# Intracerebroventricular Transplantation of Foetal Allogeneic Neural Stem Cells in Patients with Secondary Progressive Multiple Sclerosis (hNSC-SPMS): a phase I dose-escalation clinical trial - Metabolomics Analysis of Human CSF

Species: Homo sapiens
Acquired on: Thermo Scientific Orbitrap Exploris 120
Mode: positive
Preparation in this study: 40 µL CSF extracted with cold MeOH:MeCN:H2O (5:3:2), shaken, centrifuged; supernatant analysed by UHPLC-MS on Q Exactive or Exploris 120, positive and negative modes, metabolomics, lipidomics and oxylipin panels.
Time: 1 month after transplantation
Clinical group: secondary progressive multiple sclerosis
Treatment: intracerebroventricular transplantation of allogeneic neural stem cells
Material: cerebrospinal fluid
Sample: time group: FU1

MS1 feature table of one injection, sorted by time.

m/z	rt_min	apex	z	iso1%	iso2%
138.4800	0.03	1.9e5	-	-	-
77.5003	0.03	5.6e4	-	-	-
89.0084	0.03	4.4e5	-	-	-
115.9642	0.03	3.4e5	-	-	-
78.5005	0.04	1.0e5	-	-	-
67.9959	0.04	7.1e4	-	-	-
249.5929	0.04	5.1e4	-	-	-
183.9822	0.04	6.5e4	-	-	-
170.9851	0.04	5.7e4	-	-	-
286.8920	0.05	7.6e4	-	-	-
95.0858	0.05	7.4e4	-	-	-
101.0599	0.05	6.3e4	-	-	-
295.8831	0.05	5.8e4	-	-	-
288.8925	0.05	5.2e4	-	-	-
126.9721	0.05	3.9e5	-	-	-
305.8995	0.05	3.2e5	-	-	-
161.9695	0.05	1.5e5	-	-	-
110.5416	0.05	6.3e4	-	-	-
239.2006	0.05	5.7e4	-	-	-
132.9777	0.05	5.1e4	-	-	-
328.9155	0.06	2.4e5	-	-	-
98.0161	0.06	1.3e5	-	-	-
113.0295	0.06	1.0e5	-	-	-
173.9848	0.06	9.8e4	-	-	-
282.8834	0.06	5.5e4	-	-	-
195.9934	0.06	3.5e5	-	-	-
87.5057	0.06	1.1e5	-	-	-
119.5174	0.06	9.9e4	-	-	-
79.9968	0.06	7.3e4	-	-	-
125.5356	0.06	6.8e4	-	-	-
98.9844	0.06	6.4e4	-	-	-
72.9371	0.06	6.3e4	-	-	-
69.9937	0.06	5.3e4	-	-	-
183.9692	0.06	5.2e4	-	-	-
354.9321	0.06	5.0e4	-	-	-
285.8935	0.07	1.7e5	-	-	-
264.8729	0.07	1.4e5	-	-	-
503.1578	0.07	5.5e4	-	-	-
303.9041	0.07	5.5e4	-	-	-
119.5357	0.07	5.2e4	-	-	-
187.0965	0.07	7.5e4	-	-	-
115.9642	0.08	3.4e5	-	-	-
109.5242	0.08	6.7e4	-	-	-
163.9838	0.08	5.5e4	-	-	-
114.0915	0.08	5.4e4	-	-	-
74.0600	0.08	5.3e4	-	-	-
143.9590	0.08	2.5e5	-	-	-
138.9801	0.08	7.6e4	-	-	-
235.9598	0.08	7.1e4	-	-	-
101.0115	0.08	1.4e5	-	-	-
306.8947	0.09	7.6e4	-	-	-
170.0812	0.09	6.1e4	-	-	-
114.5258	0.09	6.6e4	-	-	-
447.0997	0.09	5.2e4	-	-	-
181.9959	0.10	1.0e5	-	-	-
158.9721	0.10	7.5e4	-	-	-
559.1317	0.10	5.1e4	-	-	-
90.5073	0.10	7.5e5	-	-	-
115.9642	0.10	2.9e5	-	-	-
269.2476	0.10	5.7e4	-	-	-
73.0648	0.11	5.0e4	-	-	-
538.1501	0.12	5.3e4	-	-	-
356.0697	0.12	5.2e4	-	-	-
112.5198	0.13	6.6e4	-	-	-
285.2061	0.13	6.0e4	-	-	-
101.0599	0.13	6.0e4	-	-	-
115.9642	0.14	2.8e5	-	-	-
115.0173	0.14	6.1e4	-	-	-
98.5039	0.14	5.2e4	-	-	-
100.0141	0.15	2.9e5	-	-	-
88.0232	0.15	6.1e4	-	-	-
89.0024	0.15	5.4e4	-	-	-
227.2006	0.15	5.2e4	-	-	-
113.0294	0.17	6.4e4	-	-	-
119.0295	0.17	1.3e5	-	-	-
77.5003	0.17	5.0e4	-	-	-
107.0199	0.18	2.5e5	-	-	-
69.4950	0.18	5.0e4	-	-	-
68.9935	0.19	7.1e5	-	-	-
143.9589	0.19	1.3e5	-	-	-
87.5057	0.20	8.0e4	-	-	-
102.5087	0.20	6.9e4	-	-	-
118.0500	0.21	6.1e4	-	-	-
95.0857	0.21	5.0e4	-	-	-
181.9958	0.21	5.9e4	-	-	-
171.1015	0.21	5.6e4	-	-	-
161.9696	0.22	1.2e5	-	-	-
98.0162	0.22	1.1e5	-	-	-
90.5071	0.23	6.9e5	-	-	-
112.5197	0.23	7.0e4	-	-	-
87.5053	0.24	7.0e4	-	-	-
100.5129	0.24	5.6e4	-	-	-
113.0295	0.25	8.8e4	-	-	-
275.8889	0.25	5.1e4	-	-	-
169.9773	0.25	5.0e4	-	-	-
143.9590	0.26	1.3e5	-	-	-
249.9573	0.26	5.9e4	-	-	-
125.5356	0.26	5.2e4	-	-	-
90.5071	0.26	6.6e5	-	-	-
160.0968	0.26	6.2e4	-	-	-
98.0159	0.26	1.0e5	-	-	-
112.5194	0.28	5.9e4	-	-	-
153.1274	0.28	5.3e4	-	-	-
101.0600	0.29	5.5e4	-	-	-
78.5002	0.31	5.0e4	-	-	-
90.5071	0.31	5.8e5	-	-	-
353.2664	0.32	5.7e4	-	-	-
582.2077	0.33	8.1e4	1	42	-
101.0118	0.33	9.5e4	-	-	-
300.0551	0.33	6.8e4	-	-	-
449.2941	0.34	7.8e4	-	-	-
112.5198	0.35	8.4e4	-	-	-
112.5279	0.35	6.3e5	-	-	-
102.1279	0.35	6.5e4	-	-	-
186.9926	0.35	5.7e4	-	-	-
390.1115	0.35	5.4e4	-	-	-
149.9559	0.37	8.6e4	-	-	-
112.5197	0.37	8.3e4	-	-	-
448.1173	0.38	5.6e4	-	-	-
119.0295	0.38	1.0e5	-	-	-
303.8838	0.39	9.0e4	-	-	-
159.9648	0.39	7.5e4	-	-	-
596.1380	0.39	5.3e4	-	-	-
68.9935	0.40	5.3e5	-	-	-
98.0161	0.40	9.3e4	-	-	-
149.9880	0.40	5.1e4	-	-	-
115.9642	0.41	2.2e5	-	-	-
74.0600	0.41	5.7e4	-	-	-
98.0162	0.42	9.0e4	-	-	-
110.5416	0.42	6.4e4	-	-	-
112.5196	0.42	6.2e4	-	-	-
90.5071	0.43	5.7e5	-	-	-
119.0294	0.44	8.8e4	-	-	-
138.4800	0.46	5.1e4	-	-	-
112.5198	0.46	5.2e4	-	-	-
98.0161	0.48	7.7e4	-	-	-
87.5056	0.48	7.1e4	-	-	-
119.0294	0.49	9.0e4	-	-	-
119.0294	0.52	1.1e5	-	-	-
113.0295	0.53	6.0e4	-	-	-
90.5071	0.54	5.3e5	-	-	-
98.0602	0.54	5.4e4	-	-	-
98.0161	0.56	8.5e4	-	-	-
259.0286	0.56	6.8e4	-	-	-
87.5056	0.57	5.1e4	-	-	-
107.0199	0.57	2.1e5	-	-	-
101.0118	0.57	7.1e4	-	-	-
112.5197	0.57	5.9e4	-	-	-
68.9935	0.57	6.5e5	-	-	-
448.2907	0.57	2.7e5	-	-	-
119.0295	0.58	8.2e4	-	-	-
119.5174	0.58	5.1e4	-	-	-
71.5289	0.58	2.5e5	-	-	-
476.3220	0.58	7.1e4	-	-	-
110.5417	0.59	6.4e5	-	-	-
104.5417	0.59	4.1e5	-	-	-
271.9164	0.59	3.3e5	-	-	-
82.0224	0.59	3.0e5	-	-	-
99.0337	0.59	2.5e5	-	-	-
233.6179	0.59	2.5e5	-	-	-
91.0236	0.59	1.8e5	-	-	-
248.9006	0.59	1.7e5	-	-	-
134.9890	0.59	1.7e5	-	-	-
93.0337	0.59	1.7e5	-	-	-
87.5343	0.59	1.4e5	-	-	-
84.0340	0.59	1.3e5	-	-	-
70.5141	0.59	1.3e5	-	-	-
78.0370	0.59	1.2e5	-	-	-
253.9436	0.59	1.2e5	-	-	-
230.8901	0.59	1.1e5	-	-	-
105.0426	0.59	7.7e4	-	-	-
273.9495	0.60	6.5e5	-	-	-
257.9772	0.60	6.1e5	-	-	-
82.0395	0.60	3.7e5	-	-	-
296.9656	0.60	3.6e5	-	-	-
95.5458	0.60	3.4e5	-	-	-
92.5225	0.60	3.3e5	-	-	-
216.9506	0.60	3.1e5	-	-	-
280.0630	0.60	3.0e5	-	-	-
103.5481	0.60	2.8e5	-	-	-
195.0614	0.60	2.6e5	-	-	-
147.0251	0.60	2.5e5	-	-	-
232.9230	0.60	2.0e5	-	-	-
282.0309	0.60	1.8e5	-	-	-
103.5607	0.60	1.7e5	-	-	-
97.5338	0.60	1.7e5	-	-	-
220.9813	0.60	1.7e5	-	-	-
221.6179	0.60	1.6e5	-	-	-
245.9948	0.60	1.5e5	-	-	-
164.0669	0.60	1.4e5	-	-	-
280.9932	0.60	1.4e5	-	-	-
317.5726	0.60	1.3e5	-	-	-
88.5209	0.60	1.3e5	-	-	-
91.0142	0.60	1.2e5	-	-	-
146.4968	0.60	1.2e5	-	-	-
318.9084	0.60	1.1e5	-	-	-
114.5585	0.60	1.1e5	-	-	-
259.9747	0.60	8.7e4	-	-	-
184.0454	0.60	8.4e4	-	-	-
399.2593	0.60	7.9e4	-	-	-
206.0442	0.60	7.8e4	-	-	-
275.9470	0.60	7.6e4	-	-	-
198.9401	0.60	7.0e4	-	-	-
262.9336	0.60	6.5e4	-	-	-
103.0533	0.60	6.5e5	-	-	-
124.0412	0.60	6.2e5	-	-	-
218.9837	0.60	5.6e5	-	-	-
103.0544	0.60	5.1e5	-	-	-
71.5307	0.60	5.1e5	-	-	-
168.0506	0.60	4.8e5	1	20	19
88.0233	0.60	4.6e5	-	-	-
97.5517	0.60	4.3e5	-	-	-
98.0346	0.60	3.5e5	-	-	-
118.0351	0.60	3.4e5	-	-	-
75.0323	0.60	3.3e5	-	-	-
84.9598	0.60	3.2e5	-	-	-
261.0054	0.60	3.2e5	-	-	-
165.0509	0.60	3.0e5	-	-	-
109.5608	0.60	2.2e5	-	-	-
76.0395	0.60	2.2e5	-	-	-
172.0454	0.60	2.2e5	-	-	-
284.0802	0.60	2.2e5	-	-	-
136.0081	0.60	1.9e5	-	-	-
119.0140	0.60	1.9e5	-	-	-
91.0246	0.60	1.8e5	-	-	-
242.6232	0.60	1.8e5	-	-	-
219.9844	0.60	1.7e5	-	-	-
97.9915	0.60	1.7e5	-	-	-
234.9612	0.60	1.6e5	-	-	-
92.5405	0.60	1.6e5	-	-	-
129.9792	0.60	1.4e5	-	-	-
90.0284	0.60	1.4e5	-	-	-
80.5321	0.60	1.3e5	-	-	-
341.9244	0.60	9.9e4	-	-	-
202.9705	0.60	9.6e4	-	-	-
177.0244	0.60	9.3e4	-	-	-
172.0386	0.60	8.7e4	-	-	-
104.0534	0.60	8.3e4	-	-	-
120.0326	0.60	8.0e4	-	-	-
373.1048	0.60	7.3e4	-	-	-
141.0509	0.61	8.3e5	1	13	-
103.5517	0.61	6.8e5	-	-	-
170.0410	0.61	5.2e5	-	-	-
244.9468	0.61	3.4e5	-	-	-
142.0350	0.61	2.7e5	-	-	-
243.0536	0.61	2.2e5	2	50	-
286.0259	0.61	2.1e5	-	-	-
284.0215	0.61	2.1e5	-	-	-
97.0546	0.61	2.0e5	-	-	-
80.0344	0.61	2.0e5	-	-	-
206.6491	0.61	1.7e5	-	-	-
122.5371	0.61	1.7e5	-	-	-
140.5261	0.61	1.4e5	-	-	-
103.0507	0.61	1.3e5	-	-	-
471.2077	0.61	1.2e5	-	-	-
92.5414	0.61	1.2e5	-	-	-
111.0393	0.61	1.2e5	-	-	-
159.0139	0.61	1.1e5	-	-	-
140.0277	0.61	1.0e5	-	-	-
242.9949	0.61	9.1e4	-	-	-
263.0030	0.61	9.0e4	-	-	-
177.0509	0.61	8.9e4	-	-	-
424.9562	0.61	7.7e4	-	-	-
274.9392	0.61	7.6e4	-	-	-
184.9606	0.61	7.0e4	-	-	-
337.9694	0.61	7.0e4	-	-	-
146.0299	0.61	8.3e5	1	13	18
97.0533	0.61	4.4e5	-	-	-
218.1570	0.61	4.3e5	-	-	-
139.5273	0.61	4.2e5	-	-	-
103.5426	0.61	3.4e5	-	-	-
156.0506	0.61	2.8e5	-	-	-
227.9444	0.61	1.7e5	-	-	-
90.0455	0.61	1.6e5	-	-	-
250.9605	0.61	1.5e5	-	-	-
84.0116	0.61	1.4e5	-	-	-
84.0345	0.61	1.3e5	-	-	-
400.9388	0.61	1.2e5	-	-	-
72.5295	0.61	1.2e5	-	-	-
182.9624	0.61	1.1e5	-	-	-
115.0504	0.61	1.1e5	-	-	-
112.0558	0.61	1.0e5	-	-	-
318.0713	0.61	1.0e5	-	-	-
132.0657	0.61	1.0e5	-	-	-
288.9560	0.61	9.9e4	-	-	-
270.0310	0.61	9.7e4	-	-	-
174.0247	0.61	9.5e4	-	-	-
86.9928	0.61	8.4e4	-	-	-
201.9735	0.61	7.0e4	-	-	-
93.0390	0.62	2.4e5	-	-	-
134.0450	0.62	2.0e5	-	-	-
107.0398	0.62	2.0e5	-	-	-
116.0707	0.62	1.5e5	-	-	-
156.0141	0.62	1.4e5	-	-	-
280.5631	0.62	1.3e5	-	-	-
161.0295	0.62	1.2e5	-	-	-
354.0819	0.62	1.1e5	-	-	-
170.0298	0.62	9.3e4	-	-	-
121.0685	0.62	9.3e4	-	-	-
508.1889	0.62	9.2e4	-	-	-
140.0557	0.62	8.8e4	-	-	-
425.9527	0.62	8.6e4	-	-	-
286.9584	0.62	2.3e5	-	-	-
133.0972	0.62	2.1e5	-	-	-
317.0725	0.62	2.1e5	-	-	-
423.9551	0.62	1.9e5	-	-	-
281.0615	0.62	1.3e5	-	-	-
143.0485	0.62	1.2e5	-	-	-
128.5198	0.62	1.2e5	-	-	-
402.9364	0.62	7.8e4	-	-	-
74.0964	0.62	6.9e5	-	-	-
130.0863	0.62	2.9e5	-	-	-
309.9746	0.62	1.8e5	-	-	-
268.9605	0.63	8.5e5	1	19	28
291.9765	0.63	3.9e5	-	-	-
250.9499	0.63	2.9e5	-	-	-
266.9275	0.63	2.3e5	-	-	-
177.9961	0.63	2.2e5	-	-	-
160.1808	0.63	1.3e5	-	-	-
454.9124	0.63	8.1e5	1	28	24
522.8999	0.63	6.9e5	1	33	29
590.8875	0.63	6.0e5	1	38	27
205.9578	0.63	4.6e5	-	-	-
334.9150	0.63	3.6e5	-	-	-
470.8899	0.63	3.2e5	-	-	-
606.8649	0.63	2.4e5	-	-	-
358.9298	0.63	2.0e5	-	-	-
236.9068	0.63	1.8e5	-	-	-
426.9174	0.63	1.8e5	-	-	-
817.3449	0.63	1.7e5	-	-	-
681.3701	0.63	1.5e5	-	-	-
170.0924	0.63	8.0e4	-	-	-
658.8745	0.64	7.1e5	1	31	-
140.0683	0.64	7.0e5	-	-	-
714.8631	0.64	3.9e5	-	-	-
402.9025	0.64	3.6e5	-	-	-
440.8694	0.64	2.9e5	-	-	-
538.8775	0.64	2.8e5	-	-	-
918.8252	0.64	2.3e5	2	91	-
688.8576	0.64	2.3e5	-	-	-
742.8395	0.64	2.1e5	-	-	-
892.8197	0.64	1.9e5	2	73	-
824.8323	0.64	1.8e5	-	-	-
646.8756	0.64	1.8e5	-	-	-
749.3577	0.64	1.7e5	-	-	-
715.3640	0.64	1.6e5	-	-	-
156.0421	0.64	1.6e5	-	-	-
810.8271	0.64	1.5e5	-	-	-
284.9381	0.64	1.2e5	-	-	-
298.1874	0.64	9.2e4	-	-	-
304.8944	0.64	4.0e5	-	-	-
782.8507	0.64	4.0e5	1	45	-
850.8373	0.64	3.8e5	2	53	-
756.8451	0.64	3.2e5	-	-	-
790.8387	0.64	3.0e5	1	38	-
372.8819	0.64	2.7e5	-	-	-
589.8853	0.64	2.0e5	-	-	-
576.8444	0.64	1.8e5	-	-	-
885.3324	0.64	1.7e5	-	-	-
926.8131	0.64	1.6e5	-	-	-
953.3196	0.64	1.6e5	2	169	-
337.0751	0.64	1.6e5	-	-	-
878.8137	0.64	1.5e5	-	-	-
730.8391	0.64	1.3e5	-	-	-
467.1021	0.64	1.2e5	-	-	-
946.8006	0.64	1.2e5	-	-	-
181.0471	0.64	1.1e5	-	-	-
293.1513	0.64	8.9e4	-	-	-
952.8193	0.65	7.1e5	1	37	15
963.8165	0.65	6.2e5	1	45	-
726.3614	0.65	6.1e5	2	117	-
623.8792	0.65	6.0e5	2	42	-
692.3680	0.65	5.1e5	2	73	-
794.3490	0.65	5.1e5	2	122	-
862.3364	0.65	4.7e5	2	110	-
546.8908	0.65	3.9e5	-	-	-
930.3243	0.65	3.8e5	2	112	-
896.3301	0.65	3.7e5	2	100	-
381.2977	0.65	3.6e5	-	-	-
321.2400	0.65	3.4e5	-	-	-
327.0516	0.65	3.2e5	-	-	-
146.1652	0.65	3.2e5	-	-	-
964.3175	0.65	2.9e5	2	97	-
908.8304	0.65	2.5e5	-	-	-
722.8519	0.65	2.4e5	-	-	-
644.8319	0.65	2.2e5	-	-	-
775.8290	0.65	2.1e5	-	-	-
508.8569	0.65	2.0e5	-	-	-
178.0586	0.65	1.9e5	-	-	-
712.8202	0.65	1.6e5	-	-	-
654.8645	0.65	1.6e5	-	-	-
768.8423	0.65	1.5e5	-	-	-
848.7950	0.65	1.2e5	-	-	-
960.8071	0.65	1.2e5	-	-	-
106.0265	0.65	1.2e5	-	-	-
678.9031	0.65	1.2e5	-	-	-
185.1148	0.65	1.1e5	-	-	-
699.8549	0.65	8.3e5	-	-	-
310.9129	0.65	8.2e5	-	-	-
801.8356	0.65	8.1e5	1	15	-
